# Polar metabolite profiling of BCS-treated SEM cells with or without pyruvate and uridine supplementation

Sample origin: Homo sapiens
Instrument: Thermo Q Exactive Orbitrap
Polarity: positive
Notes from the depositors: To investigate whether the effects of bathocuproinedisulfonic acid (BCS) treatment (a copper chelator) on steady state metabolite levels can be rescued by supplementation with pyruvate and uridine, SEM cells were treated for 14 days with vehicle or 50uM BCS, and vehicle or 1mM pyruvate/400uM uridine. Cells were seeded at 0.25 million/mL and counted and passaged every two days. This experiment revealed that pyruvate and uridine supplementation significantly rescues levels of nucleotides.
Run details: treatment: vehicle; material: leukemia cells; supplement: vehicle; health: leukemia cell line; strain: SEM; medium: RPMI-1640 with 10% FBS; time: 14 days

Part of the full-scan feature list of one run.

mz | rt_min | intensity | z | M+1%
179.127 | 11.21 | 4.1e4 | - | -
589.949 | 11.21 | 3.9e4 | - | -
213.148 | 11.21 | 3.4e4 | - | -
706.008 | 11.24 | 1.2e5 | 1 | 34
303.046 | 11.24 | 1.0e5 | - | -
88.039 | 11.24 | 9.0e4 | - | -
364.063 | 11.24 | 8.5e4 | - | -
116.034 | 11.24 | 4.8e4 | - | -
538.083 | 11.24 | 4.7e4 | - | -
395.997 | 11.24 | 4.3e4 | - | -
159.040 | 11.26 | 2.0e5 | - | -
215.006 | 11.26 | 1.2e5 | - | -
222.107 | 11.26 | 1.1e5 | - | -
156.026 | 11.26 | 5.1e4 | - | -
428.273 | 11.26 | 3.4e4 | - | -
281.098 | 11.29 | 4.4e4 | - | -
247.093 | 11.29 | 3.9e4 | - | -
319.112 | 11.31 | 7.9e4 | - | -
529.987 | 11.31 | 6.9e4 | - | -
284.098 | 11.31 | 4.4e4 | - | -
341.093 | 11.31 | 3.6e4 | - | -
375.112 | 11.34 | 9.9e4 | - | -
362.117 | 11.34 | 8.9e4 | - | -
160.075 | 11.34 | 7.2e4 | - | -
484.127 | 11.34 | 3.4e4 | - | -
744.077 | 11.36 | 6.3e4 | - | -
330.028 | 11.39 | 5.2e4 | - | -
450.016 | 11.39 | 4.6e4 | - | -
377.164 | 11.39 | 3.5e4 | - | -
343.052 | 11.41 | 5.6e5 | 1 | 12
631.165 | 11.41 | 3.0e5 | 1 | 28
181.008 | 11.41 | 2.5e5 | - | -
175.144 | 11.41 | 1.8e5 | - | -
363.149 | 11.41 | 1.7e5 | - | -
287.086 | 11.41 | 8.4e4 | - | -
408.159 | 11.41 | 7.6e4 | - | -
538.164 | 11.41 | 4.6e4 | - | -
158.044 | 11.41 | 4.5e4 | - | -
366.148 | 11.41 | 3.7e4 | - | -
268.966 | 11.44 | 4.5e4 | - | -
